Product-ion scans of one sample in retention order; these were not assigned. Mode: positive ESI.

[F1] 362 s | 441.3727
strong (>30%): 441.3770
medium (5-30%): 121.1003 153.0941 173.1283 205.1933 206.1954 231.2125 241.1917 243.2068 269.2593 285.2533 309.2834 317.2443 406.3549 423.3688 424.3617 425.3731 439.3570

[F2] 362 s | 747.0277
strong (>30%): 505.3389 744.8468 745.1750 745.5119
medium (5-30%): 81.0260 117.0905 176.1353 244.1646 273.1890 331.2202 337.0989 389.2502 561.3472 563.3787 621.4211 679.4605 743.4840 743.5345

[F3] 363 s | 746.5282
strong (>30%): 186.1219 744.8395
medium (5-30%): 115.0734 117.0857 157.1012 157.1222 175.1301 185.1130 215.1427 244.1598 273.1846 274.1947 302.2099 337.1089 447.2877 448.2883 563.3729 679.4627

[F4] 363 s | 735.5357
strong (>30%): 108.0820 117.0879 137.1056 175.1310 204.1521 233.1713 262.1915 291.7128
medium (5-30%): 99.0754 157.1124 195.1466 273.1811 291.2146 293.2173 407.2944 438.2892 554.3732 661.4465

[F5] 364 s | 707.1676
strong (>30%): 365.1366 707.1726
medium (5-30%): 136.0978 225.0537 270.1884 285.0089 300.0572 356.0733 357.0747 366.1445 366.1735 371.1071 373.0984 431.0823 446.1125 447.1327 703.4596 705.4888

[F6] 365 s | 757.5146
strong (>30%): 757.5193
medium (5-30%): 337.1045 755.6015
weak (<5%): 117.0864 175.1319 235.1691 244.1614 286.0524 418.2964 429.3759 591.4594 750.2758 753.5602 754.1399 754.4634 754.5502 755.0303 755.7775

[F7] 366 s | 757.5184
strong (>30%): 757.5169
medium (5-30%): 233.1671 337.1022 422.4050 621.4120 755.5353 755.6061
weak (<5%): 165.1544 229.1361 286.8616 309.2706 338.1110 345.2326 396.0712 425.3647 563.3666 718.4809 755.4667

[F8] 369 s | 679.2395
strong (>30%): 337.1053 365.1359
medium (5-30%): 338.1092 366.1401 677.5019
weak (<5%): 247.8332 367.1353 603.4470 677.5799

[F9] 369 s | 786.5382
strong (>30%): 184.0727 365.1369 783.5828 783.8943 784.5930 786.5399
medium (5-30%): 145.9689 165.1230 337.1038 366.1402 436.8298 439.3629 471.3409 617.3334 782.5742 782.6116 784.5216 784.8851

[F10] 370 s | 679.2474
strong (>30%): 337.1050 365.1368
medium (5-30%): 338.1073 366.1389 367.1414 677.4823 677.5735
weak (<5%): 111.0534 261.1070 261.1411 267.1762 314.3184 335.1800 488.2228 537.4155 677.7025

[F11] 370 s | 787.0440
strong (>30%): 787.0436
medium (5-30%): 180.1154 184.0718 217.1185 227.2051 269.1234 337.1086 365.1327 443.2697 471.3653 615.3961 783.5800 783.6230 783.8660 784.0469 784.1965 784.5782 784.6384

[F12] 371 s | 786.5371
strong (>30%): 786.5355
medium (5-30%): 179.1732 199.0934 267.1514 337.1073 365.1352 525.2823 736.8974 750.5885 783.1618 783.5643 784.0665 784.5607
weak (<5%): 161.1272 177.1162 281.2131 782.6213 784.6420

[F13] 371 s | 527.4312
strong (>30%): 527.4268
medium (5-30%): 163.0804 525.4117
weak (<5%): 81.0619 134.1113 150.0582 213.0163 224.0373 232.1143 248.1313 279.1787 293.1867 465.4318 510.3859 524.6041 525.2759 525.3643 525.4640

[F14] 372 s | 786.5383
strong (>30%): 786.5403
medium (5-30%): 337.1045 365.1348 783.5579 783.6305 783.8644 784.0673 784.2032 784.5475
weak (<5%): 184.0722 371.2409 420.2004 587.5659 622.4766 775.5591 782.5790 784.5981 784.8735

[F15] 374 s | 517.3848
strong (>30%): 517.3873
medium (5-30%): 149.0566 173.0803 175.1307 181.0840 206.1390 215.1644 217.8874 233.1111 233.1862 244.0276 347.1753 366.1614 403.2375 459.3025 475.2519 505.3553 515.3842

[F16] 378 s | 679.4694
strong (>30%): 337.1053 365.1360
medium (5-30%): 338.1107 366.1375
weak (<5%): 677.5354

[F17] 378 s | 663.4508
strong (>30%): 495.2780 607.3947 663.4594
medium (5-30%): 99.0744 109.0851 117.0840 175.1272 204.1515 233.1676 291.2133 349.2507 351.1165 439.2061 496.2686 551.3331 552.3356 608.3878 661.4698

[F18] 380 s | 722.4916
strong (>30%): 663.4542 664.4573
medium (5-30%): 101.0915 115.0716 117.0856 137.1026 166.1258 175.1312 291.1978 383.1515 439.1899 495.2685 551.3265 607.3982 608.3948 665.4557 685.4342 686.4345

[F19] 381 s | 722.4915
strong (>30%): 551.3254 607.3918 663.4534 664.4596
medium (5-30%): 108.0801 115.0707 117.0879 166.1237 233.1718 439.2156 495.2652 496.2721 552.3369 608.3945 609.3903 665.4545 685.4409 686.4428

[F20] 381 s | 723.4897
strong (>30%): 551.3297 607.3921 663.4533 664.4521 685.4399
medium (5-30%): 117.0890 327.0774 383.1381 439.2036 495.2649 496.2711 552.3319 608.3948 609.4046 665.4626 686.4353
weak (<5%): 175.1347 497.2715

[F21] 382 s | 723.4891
strong (>30%): 551.3293 607.3901 663.4545 664.4587
medium (5-30%): 439.2006 495.2704 496.2709 552.3316 608.3944 665.4661 685.4377 686.4432
weak (<5%): 117.0854 175.1328 233.1719 383.1371 553.3333 687.4424

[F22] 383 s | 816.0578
strong (>30%): 814.5468 816.0598
medium (5-30%): 117.0862 440.0000 679.4607 813.0817 813.5809 813.6436 814.0900
weak (<5%): 87.0408 115.0696 152.1077 233.1752 313.1920 545.3614 554.3649 563.3987 813.5276

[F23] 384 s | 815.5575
strong (>30%): 815.5636
medium (5-30%): 813.5938 813.6546
weak (<5%): 215.1441 229.1451 273.1830 305.8656 337.0991 337.2054 355.0525 390.2587 447.2894 447.4005 505.3374 635.5977 795.5466 811.5700 812.6158

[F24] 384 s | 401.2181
strong (>30%): 352.6801 353.1829 399.3085
medium (5-30%): 116.9554 127.0712 163.0729 191.1419 271.1174 303.9749 306.8037 315.9836 325.6538 335.3667 337.9869 353.6802 354.1819 354.6777 357.9960

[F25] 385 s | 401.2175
strong (>30%): 352.6779 353.1783 353.6801 399.3040
medium (5-30%): 133.9697 163.0736 213.0521 273.2586 317.9799 327.9932 338.9952 353.9732 357.9944 367.9955 378.0090 378.2013 389.7056 399.3520

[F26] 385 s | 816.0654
strong (>30%): 813.6440 816.0604
medium (5-30%): 117.0880 186.1225 227.1986 299.0634 351.2213 355.0692 371.1062 409.7927 438.2945 467.8145 699.9998 813.0932 814.0831
weak (<5%): 409.2665 737.4937 814.5508

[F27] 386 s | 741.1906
strong (>30%): 117.0856 175.1320 239.0908 299.0611 429.0858 503.1067 505.1050 737.5869
medium (5-30%): 295.0994 300.0621 301.0583 355.0711 359.0253 415.0407 431.0837 504.1017 737.5197 738.5980

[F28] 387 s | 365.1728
strong (>30%): 98.9796 106.0713 133.0827 155.9939 174.9875 189.0412 191.0753 207.0965 223.0933 243.0909 257.1561 262.0710 287.2542 298.8798 327.8155 359.1366 363.1208 363.2875

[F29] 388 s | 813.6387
strong (>30%): 811.6371 813.6447
medium (5-30%): 117.0923 121.0222 272.1777 284.2570 307.2652 329.3085 355.0637 365.1439 382.2542 389.9350 484.3350 549.4515 550.4992 554.3767 622.0631 737.4987

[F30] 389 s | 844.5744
strong (>30%): 844.5822
medium (5-30%): 123.1176 125.0567 159.1340 197.0814 231.1779 274.1960 369.2115 458.9901 459.4098 505.3632 826.7810 837.0814 841.5796 842.2420 842.2993 842.5320 842.5840

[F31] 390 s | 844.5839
strong (>30%): 844.5782
medium (5-30%): 117.0878 195.1460 306.2424 365.1502 435.2734 455.2027 840.6318 841.5690 841.9276 842.1101 842.2437 842.5955
weak (<5%): 81.0265 259.8536 360.2415 490.2432 778.0806

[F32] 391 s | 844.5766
strong (>30%): 844.5817
medium (5-30%): 137.1045 841.5865 842.2473 842.5811
weak (<5%): 117.0848 165.0349 233.1753 263.0207 272.1778 447.2959 511.0985 523.2212 619.3887 833.6006 841.6671 842.1066 842.5259

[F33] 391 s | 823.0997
strong (>30%): 101.0926 117.0874 166.1249 175.1311 233.1729 262.1942 291.2162 349.2562
medium (5-30%): 99.0772 137.1067 157.1264 204.1501 234.1779 320.2390 337.1187 425.3174 483.3456 599.4274

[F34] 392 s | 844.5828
strong (>30%): 844.5801
medium (5-30%): 841.6003 841.9072 842.0986 842.5924
weak (<5%): 117.0867 173.1130 175.1312 214.1393 332.2389 337.1136 505.3389 621.4039 840.6672 841.6765 842.2527 842.6539 842.8896

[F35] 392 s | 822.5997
strong (>30%): 108.0828 117.0868 137.1040 175.1311 204.1538 233.1735 291.2168
medium (5-30%): 99.0735 115.0706 157.1237 159.1333 166.1251 176.1346 195.1480 234.1731 262.1938 320.2393 483.3574

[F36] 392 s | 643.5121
strong (>30%): 643.5118
medium (5-30%): 173.1128 196.1075 217.1165 295.1961 337.1679 386.8419 387.2592 411.3653 412.3631 424.3697 495.9963 520.3080 529.2224 596.5121 640.3997 641.4476 641.4965

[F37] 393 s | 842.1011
strong (>30%): 839.6614 842.1057
medium (5-30%): 117.0868 186.1162 274.1957 315.2794 334.0528 337.1139 432.3032 461.3255 469.3014 563.3762 563.4183 737.4908 760.5575 761.0242 794.0756 834.0973

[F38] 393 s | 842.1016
strong (>30%): 839.6511
medium (5-30%): 117.0884 157.1229 164.0837 215.1363 233.1747 302.2081 389.2352 708.4932 737.4962 738.5063 790.0438 798.3549 809.1475 839.2896 839.4537 840.5883 842.1097

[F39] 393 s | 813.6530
strong (>30%): 813.6418
medium (5-30%): 115.0666 203.1423 255.2349 308.2606 309.2804 353.2480 475.2764 495.3199 661.9727 795.5533 809.6948 810.6310 811.6357
weak (<5%): 210.9976 395.0971 409.7708 420.3051

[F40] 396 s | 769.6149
strong (>30%): 767.6079 769.6171
medium (5-30%): 304.2177 387.3071 632.0152 735.6526 766.5933 766.6562
weak (<5%): 117.0891 135.0959 180.9820 182.9919 213.0028 291.1844 622.4869 655.8845 691.9977 757.5906

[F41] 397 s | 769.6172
strong (>30%): 767.5964 769.6190
medium (5-30%): 117.0867 175.1273 273.1817 337.0974 337.1396 407.2920 766.1833 767.4901 767.6548
weak (<5%): 122.0608 181.1174 229.0037 289.2519 373.1952 435.2886 562.0460

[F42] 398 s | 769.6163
strong (>30%): 769.6153
medium (5-30%): 283.2725 337.0986 337.2409 767.5952
weak (<5%): 82.9831 108.0845 170.0563 194.9921 229.0071 233.0519 233.1831 251.1737 285.0348 479.4291 737.1496 765.5773 767.6698

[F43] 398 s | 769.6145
strong (>30%): 769.6176
medium (5-30%): 766.8602 767.5980
weak (<5%): 99.1108 104.0662 125.0669 127.1485 137.1014 155.0615 180.9824 233.1815 283.2634 442.2306 442.8933 449.1265 457.2338 472.2192 707.5136

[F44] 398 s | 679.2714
strong (>30%): 337.1069 365.1364
medium (5-30%): 338.1099 366.1455
weak (<5%): 109.0603 337.1563 339.0983 365.0573 365.2309 367.1371

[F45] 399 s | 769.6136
strong (>30%): 769.6146
medium (5-30%): 175.1336 767.5964 767.6590
weak (<5%): 139.1179 166.1327 195.1483 213.0170 217.1040 263.2302 283.2585 284.2631 330.1777 397.2771 436.3022 601.2799 706.0515 766.5934

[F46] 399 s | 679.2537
strong (>30%): 337.1047 365.1363
medium (5-30%): 338.1107 366.1383
weak (<5%): 101.0898 175.1319 367.1424 677.4795 677.5525

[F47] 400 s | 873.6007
strong (>30%): 873.5997
medium (5-30%): 175.1322 214.1400 217.1029 256.0097 301.1253 302.2069 399.2997 450.2981 572.4047 621.4437 646.0309 745.2780 801.6270 826.6057 870.6647 871.1156 871.6415

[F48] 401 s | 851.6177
strong (>30%): 101.0928 175.1317 204.1526 233.1727 262.1960
medium (5-30%): 87.0364 97.0606 99.0774 115.0710 137.0995 166.1365 176.1353 203.1254 267.1870 320.2445 338.1081 349.2559 655.1413

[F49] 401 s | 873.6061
strong (>30%): 873.5972
medium (5-30%): 503.4160 871.6178
weak (<5%): 168.0735 217.1086 260.0510 361.2565 380.2475 401.0808 442.2644 448.2242 563.4277 621.4274 737.5059 764.2345 819.9751 870.1295 871.6965

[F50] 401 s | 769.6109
strong (>30%): 769.6119
medium (5-30%): 137.1063 297.1040 456.2620 599.3613 766.5554 767.5163 767.6133
weak (<5%): 178.9915 202.9875 212.9928 232.1102 299.0778 344.0879 365.1420 456.7870 493.0780 765.1849

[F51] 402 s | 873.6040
strong (>30%): 873.6045
medium (5-30%): 99.0795 117.0873 175.1243 215.1430 871.1090 871.6138
weak (<5%): 157.0923 217.1058 262.1917 299.0646 299.8202 362.2669 558.3208 563.3748 737.5051 839.7611 842.9259

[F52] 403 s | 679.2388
strong (>30%): 337.1039 365.1346
medium (5-30%): 338.1105 366.1380
weak (<5%): 285.1284 287.0223 314.2432 337.0566 366.0830 367.1365 367.1683 407.0498 638.1395 677.0347 677.4919

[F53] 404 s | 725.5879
strong (>30%): 663.4517 725.5891
medium (5-30%): 158.1433 193.1426 292.2183 327.0752 439.2104 495.2642 551.3065 551.3336 552.3320 607.3983 664.4524 665.4692 666.4661 685.4363 722.5626 723.5748

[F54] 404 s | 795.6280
strong (>30%): 795.6315
medium (5-30%): 87.0401 99.0756 175.1353 206.1395 215.1802 217.0938 227.2001 283.2680 318.2222 328.8550 337.1061 409.3467 553.6105 623.1338 642.9521 670.4542 692.3176

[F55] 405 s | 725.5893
strong (>30%): 663.4521 725.5916
medium (5-30%): 137.0998 379.1539 381.0928 439.2040 496.2825 552.3263 607.3882 607.4276 608.3972 609.4169 663.3964 664.4490 685.4260 686.4467 722.5746 723.5690

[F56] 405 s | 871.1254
strong (>30%): 81.0252 99.0732 157.1178 186.1363 215.1484 359.1836 389.2492 418.2962 605.9150 612.3768 621.4144 792.0030 860.1414 865.9619 867.2255 871.1147
medium (5-30%): 118.0879 175.1301

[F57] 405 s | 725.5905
strong (>30%): 663.4513 725.5928
medium (5-30%): 149.0581 439.2043 495.2568 551.3272 552.3322 607.3992 608.3988 664.4604 685.4247 686.4495 723.5611
weak (<5%): 117.0861 163.1049 229.1642 271.1406 351.1340

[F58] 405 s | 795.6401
strong (>30%): 137.1036 195.1526 211.1021 227.1964 228.2097 276.2013 288.2284 309.8313 349.2637 385.8316 400.2248 417.3670 496.3494 554.3740 563.0543 703.0182 734.0435 792.6676

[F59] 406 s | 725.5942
strong (>30%): 663.4603 725.5908
medium (5-30%): 383.1376 495.2709 551.3255 607.3887 608.3907 609.4205 664.4565 665.4583 685.4191 686.4445
weak (<5%): 180.9848 237.1446 292.2946 337.1074 495.2413 660.0052

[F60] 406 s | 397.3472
strong (>30%): 337.1146 397.3515
medium (5-30%): 101.0941 177.1498 184.9840 203.1376 228.0172 245.2127 290.9350 296.9693 299.1631 315.3051 324.9518 338.1077 364.9530 382.4118 395.2009 395.3600

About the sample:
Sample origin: Homo sapiens
Instrument: maXis
Sample: clinical group: healthy; material: skin
Title: DrugMetabolism
MassIVE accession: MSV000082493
